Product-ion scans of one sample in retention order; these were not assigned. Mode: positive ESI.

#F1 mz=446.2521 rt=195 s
```
89.059: 100
99.047: 41
127.034: 21
131.068: 29
133.086: 35
146.026: 28
173.089: 29
177.113: 31
188.085: 30
193.053: 30
221.135: 29
235.128: 29
262.122: 47
274.143: 20
303.138: 24
347.168: 22
349.184: 25
350.217: 31
375.197: 22
382.218: 28
387.987: 22
391.197: 56
419.229: 26
426.748: 30
427.245: 22
431.198: 25
437.241: 40
437.761: 37
```

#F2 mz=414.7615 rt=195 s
```
89.061: 47
90.065: 8
107.086: 5
133.085: 100
133.107: 9
155.097: 13
177.111: 62
188.104: 7
199.124: 13
210.116: 15
221.138: 37
222.136: 8
228.113: 6
243.157: 13
264.158: 4
265.163: 14
266.168: 5
283.175: 9
298.167: 4
309.192: 11
331.196: 5
353.212: 6
384.230: 4
395.233: 6
397.241: 8
406.248: 45
406.750: 10
413.206: 6
```

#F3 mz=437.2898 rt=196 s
```
131.068: 44
133.085: 100
134.086: 32
137.060: 25
177.109: 25
210.965: 24
221.135: 23
228.122: 22
236.127: 23
249.103: 24
259.021: 23
265.171: 28
287.708: 28
293.046: 29
307.173: 27
327.087: 22
333.190: 22
336.208: 23
349.180: 24
351.033: 31
371.226: 26
393.235: 23
401.157: 26
417.237: 29
428.769: 22
429.273: 29
435.223: 22
437.295: 34
```

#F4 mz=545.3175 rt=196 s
```
89.061: 29
111.043: 24
128.077: 21
133.086: 100
177.112: 75
187.124: 21
219.125: 17
231.163: 16
239.151: 32
283.168: 25
291.110: 19
303.173: 17
313.160: 20
331.182: 20
367.182: 16
372.232: 19
376.213: 17
382.230: 17
406.230: 20
407.173: 16
419.240: 24
422.181: 20
437.257: 16
484.817: 30
498.996: 18
501.140: 21
531.341: 24
542.795: 24
```

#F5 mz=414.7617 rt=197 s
```
89.055: 80
89.075: 20
103.076: 25
133.087: 100
134.086: 19
155.098: 30
163.096: 18
177.092: 32
177.110: 56
199.121: 20
200.078: 23
221.137: 26
246.049: 22
265.165: 26
266.162: 27
278.111: 19
305.173: 39
307.175: 25
307.216: 23
326.155: 21
342.061: 23
350.237: 19
371.221: 24
384.735: 21
395.196: 29
397.251: 38
397.346: 19
398.776: 24
```

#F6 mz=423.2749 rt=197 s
```
87.062: 27
89.060: 100
103.022: 29
103.075: 38
133.085: 83
134.092: 37
144.067: 25
163.095: 26
177.113: 95
178.118: 33
199.122: 32
219.113: 26
221.136: 66
226.105: 26
230.146: 38
261.127: 25
280.112: 24
291.162: 35
321.133: 37
323.173: 27
339.212: 30
353.215: 29
385.197: 29
393.057: 29
397.173: 38
407.757: 30
415.256: 48
421.229: 28
```

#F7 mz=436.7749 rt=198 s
```
89.060: 55
89.080: 7
117.089: 9
133.086: 100
134.089: 6
144.076: 6
155.103: 12
166.089: 9
177.111: 53
188.102: 8
219.118: 5
221.137: 22
229.130: 5
232.131: 5
239.147: 6
243.152: 11
283.172: 5
327.197: 6
331.193: 5
353.216: 11
397.247: 5
406.747: 5
416.274: 5
428.263: 27
428.772: 4
429.268: 6
435.216: 7
436.774: 12
```

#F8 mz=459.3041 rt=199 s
```
89.059: 100
124.082: 40
125.056: 41
133.087: 85
164.925: 36
177.103: 42
178.115: 42
189.163: 51
201.111: 44
221.146: 34
256.113: 36
261.146: 40
263.152: 39
269.011: 36
285.198: 32
289.154: 45
292.176: 57
295.015: 34
384.757: 44
405.226: 42
414.798: 33
417.021: 35
423.946: 33
442.190: 32
450.790: 33
451.286: 44
452.272: 31
456.726: 55
```

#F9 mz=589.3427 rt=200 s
```
87.041: 27
89.061: 43
111.045: 19
133.086: 90
151.092: 13
177.112: 76
199.097: 21
201.111: 20
228.121: 19
239.151: 16
269.135: 23
283.175: 21
287.152: 14
305.161: 14
307.173: 14
331.170: 31
371.230: 27
375.203: 16
393.208: 16
419.231: 16
464.252: 15
481.259: 26
482.271: 22
507.289: 15
567.361: 17
578.317: 34
578.824: 17
589.341: 100
```

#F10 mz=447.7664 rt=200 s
```
89.061: 12
102.067: 7
103.073: 5
133.086: 15
153.091: 5
175.098: 5
177.112: 8
188.108: 7
193.049: 100
193.094: 6
206.148: 7
221.136: 11
237.077: 34
243.156: 9
255.084: 5
261.128: 6
275.159: 8
277.102: 6
281.101: 6
311.184: 6
413.194: 8
417.737: 5
428.266: 9
431.194: 56
432.190: 8
436.785: 10
437.859: 5
439.252: 5
```

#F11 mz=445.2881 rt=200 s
```
87.047: 12
89.054: 11
103.039: 39
103.080: 14
133.085: 46
134.089: 16
147.103: 56
162.119: 12
177.112: 29
191.127: 10
193.049: 100
205.151: 10
221.142: 16
228.121: 11
259.073: 11
265.167: 22
267.173: 10
271.026: 11
273.150: 10
338.675: 13
384.736: 13
387.239: 10
427.290: 85
428.290: 26
431.192: 74
436.785: 11
437.237: 11
441.280: 12
```

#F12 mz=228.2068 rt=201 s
```
149.061: 46
167.100: 14
181.967: 16
183.102: 38
183.156: 100
184.818: 14
186.958: 52
```

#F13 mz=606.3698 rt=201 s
```
133.083: 45
133.105: 29
138.042: 32
156.072: 28
173.080: 26
177.111: 63
213.149: 27
265.161: 24
287.148: 34
305.153: 37
317.181: 26
371.220: 33
371.437: 32
393.211: 30
400.991: 25
403.031: 26
404.238: 30
429.882: 24
430.262: 27
433.204: 25
470.002: 24
589.339: 56
589.857: 91
590.364: 24
597.857: 89
598.876: 35
600.339: 100
601.346: 31
```

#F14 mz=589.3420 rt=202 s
```
89.059: 62
158.041: 32
177.114: 100
184.098: 33
191.125: 25
195.121: 22
217.107: 29
224.137: 20
239.119: 22
239.146: 25
243.128: 29
243.878: 22
260.121: 22
292.141: 28
371.230: 34
382.226: 23
402.191: 25
403.483: 39
404.253: 29
416.028: 23
437.263: 32
452.214: 26
458.881: 27
463.271: 22
543.347: 26
580.626: 28
586.305: 22
589.344: 52
```

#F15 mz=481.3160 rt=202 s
```
89.060: 100
103.036: 52
133.085: 56
166.084: 48
177.113: 79
187.037: 39
195.120: 41
211.135: 41
233.071: 28
247.159: 49
279.121: 31
283.181: 39
291.155: 27
309.714: 74
329.225: 51
354.138: 36
376.060: 62
406.051: 45
422.994: 42
446.006: 34
449.270: 31
461.268: 28
463.191: 30
470.270: 48
472.800: 41
478.247: 45
479.216: 30
481.320: 78
```

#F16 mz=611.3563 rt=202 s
```
89.057: 29
131.069: 8
133.087: 100
139.074: 14
177.114: 24
195.115: 18
197.091: 8
201.112: 9
239.151: 8
243.118: 11
283.174: 24
287.148: 10
289.158: 17
303.148: 8
327.208: 17
372.242: 11
404.721: 9
405.247: 8
415.255: 12
437.204: 9
469.928: 9
525.282: 10
560.314: 8
600.324: 9
600.846: 15
601.336: 9
602.866: 9
611.359: 90
```

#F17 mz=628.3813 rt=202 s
```
89.059: 42
95.044: 11
113.067: 13
133.087: 21
177.114: 42
221.140: 15
283.176: 18
287.147: 13
305.157: 19
307.171: 11
349.182: 11
375.200: 15
393.210: 21
437.233: 35
575.844: 12
611.372: 31
611.855: 40
612.359: 34
612.857: 13
619.872: 100
620.370: 45
620.871: 22
622.346: 100
622.396: 11
622.849: 34
623.345: 24
623.385: 12
628.382: 26
```

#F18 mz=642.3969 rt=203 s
```
87.045: 20
89.057: 17
113.058: 18
133.084: 100
134.089: 21
137.060: 16
154.083: 15
177.111: 57
207.168: 14
225.110: 21
239.146: 16
261.103: 16
313.163: 15
323.170: 19
327.167: 23
339.202: 19
383.121: 17
393.206: 22
415.254: 15
460.319: 16
504.301: 17
604.852: 14
610.309: 14
611.377: 16
633.370: 36
633.878: 49
634.377: 31
636.861: 18
```

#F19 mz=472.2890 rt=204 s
```
87.047: 14
89.061: 100
103.076: 24
131.071: 12
133.087: 64
147.128: 13
148.071: 17
155.103: 15
161.111: 13
168.109: 17
177.111: 77
178.999: 13
193.061: 18
199.122: 14
217.099: 18
221.138: 84
243.148: 27
265.161: 35
293.189: 24
298.026: 12
346.117: 14
381.118: 12
388.838: 12
437.232: 14
459.269: 17
469.879: 13
470.211: 16
472.285: 15
```

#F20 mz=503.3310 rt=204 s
```
95.052: 32
115.081: 44
129.091: 28
133.086: 100
177.115: 70
201.147: 30
203.137: 27
251.075: 27
266.167: 36
325.161: 38
327.015: 37
327.037: 26
332.070: 31
343.104: 39
349.166: 37
360.153: 23
397.244: 31
441.271: 31
459.278: 28
461.747: 59
461.996: 30
465.093: 43
468.255: 25
472.283: 33
483.129: 32
494.810: 70
495.315: 73
501.747: 73
```

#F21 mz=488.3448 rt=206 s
```
89.063: 43
90.062: 21
103.040: 56
103.086: 24
119.103: 17
133.087: 52
147.096: 19
177.116: 30
191.128: 60
195.007: 18
205.146: 49
267.178: 21
279.149: 19
282.195: 21
284.089: 19
318.172: 20
321.133: 18
336.167: 19
339.216: 22
412.683: 20
437.229: 19
452.169: 28
458.218: 21
471.312: 60
472.311: 35
475.213: 17
486.331: 30
488.344: 100
```

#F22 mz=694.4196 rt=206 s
```
89.061: 95
111.042: 41
133.084: 41
137.107: 42
177.115: 89
261.128: 37
305.127: 47
330.192: 43
375.197: 45
393.211: 65
419.223: 58
477.213: 36
525.292: 78
565.360: 34
569.317: 37
613.336: 40
635.950: 38
642.885: 41
656.343: 47
677.401: 43
677.888: 53
678.409: 44
685.890: 72
686.424: 100
686.911: 60
688.393: 81
692.416: 37
694.429: 85
```

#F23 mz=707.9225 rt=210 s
```
89.058: 68
95.050: 33
133.086: 92
134.090: 31
137.067: 23
175.100: 25
177.111: 100
195.130: 40
243.120: 30
265.159: 23
283.178: 39
300.206: 27
311.079: 23
415.255: 32
456.771: 27
481.254: 25
522.793: 26
525.276: 30
569.309: 33
613.352: 24
654.895: 38
677.416: 28
685.903: 25
699.412: 88
699.902: 38
700.406: 35
702.428: 31
707.919: 91
```

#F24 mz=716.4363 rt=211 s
```
133.082: 31
177.110: 33
195.119: 30
195.141: 14
222.138: 13
253.102: 13
263.165: 13
283.177: 17
327.200: 13
343.161: 13
344.139: 15
349.189: 23
416.209: 16
419.235: 14
429.163: 12
437.240: 15
463.275: 19
538.547: 17
547.264: 16
603.053: 13
707.923: 74
708.415: 100
708.932: 33
710.399: 37
710.899: 19
711.389: 17
711.932: 16
716.435: 53
```

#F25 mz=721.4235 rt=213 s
```
89.058: 16
133.086: 100
135.089: 13
177.113: 30
221.136: 20
247.996: 17
275.098: 14
323.174: 14
328.227: 16
342.109: 15
350.190: 14
353.212: 17
371.232: 20
375.205: 26
404.718: 18
419.229: 13
449.184: 18
470.279: 16
482.261: 19
524.363: 16
547.345: 13
603.541: 14
647.881: 19
662.663: 14
674.854: 19
699.415: 33
718.873: 22
719.415: 15
```

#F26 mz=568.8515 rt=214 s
```
87.041: 15
89.060: 52
133.086: 100
177.112: 28
193.043: 9
210.111: 34
221.135: 20
230.156: 9
254.126: 10
344.216: 9
344.834: 12
353.223: 10
364.237: 9
397.245: 18
399.174: 9
405.770: 10
406.259: 9
481.265: 14
505.283: 9
538.269: 10
538.801: 8
545.633: 13
554.887: 13
560.856: 14
566.631: 15
566.943: 9
567.285: 15
568.845: 18
```

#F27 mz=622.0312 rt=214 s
```
131.074: 4
166.958: 3
193.049: 4
217.983: 3
221.136: 4
227.924: 3
248.930: 4
270.000: 4
287.962: 3
311.952: 7
317.939: 4
331.955: 4
351.974: 3
364.225: 3
391.155: 4
414.954: 7
476.002: 8
495.998: 3
497.193: 4
516.268: 4
537.952: 5
540.014: 3
594.545: 3
610.948: 3
619.346: 4
619.860: 4
620.420: 26
622.030: 100
```

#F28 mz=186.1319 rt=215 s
```
127.092: 33
130.067: 11
145.101: 19
145.951: 9
151.115: 18
163.116: 100
164.114: 17
167.105: 17
167.187: 4
169.123: 45
181.129: 19
182.113: 4
```

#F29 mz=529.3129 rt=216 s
```
87.049: 32
89.059: 100
131.071: 27
133.086: 96
134.089: 30
177.112: 74
202.121: 26
217.105: 30
221.137: 24
283.180: 50
287.149: 32
309.157: 24
325.194: 29
327.201: 28
355.196: 25
404.670: 23
415.253: 25
437.224: 26
438.267: 21
463.261: 22
476.319: 26
481.256: 31
503.293: 21
503.328: 25
516.330: 26
525.312: 32
525.619: 34
527.271: 24
```

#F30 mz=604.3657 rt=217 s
```
89.060: 50
117.086: 13
131.070: 16
133.086: 100
134.093: 18
144.074: 14
155.096: 22
155.112: 15
175.095: 30
177.110: 63
178.115: 16
199.127: 22
221.143: 40
222.147: 21
243.156: 13
253.129: 13
265.169: 22
266.177: 13
287.179: 22
320.183: 14
327.198: 12
335.165: 12
349.195: 11
353.216: 13
397.242: 21
567.289: 15
599.315: 11
602.361: 12
```

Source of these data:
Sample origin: Homo sapiens
Acquired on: maXis
Preparation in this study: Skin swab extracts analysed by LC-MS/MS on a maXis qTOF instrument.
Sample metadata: material: skin swab extract
Title: skin swabs
Tags: skin swabs, lesions
MassIVE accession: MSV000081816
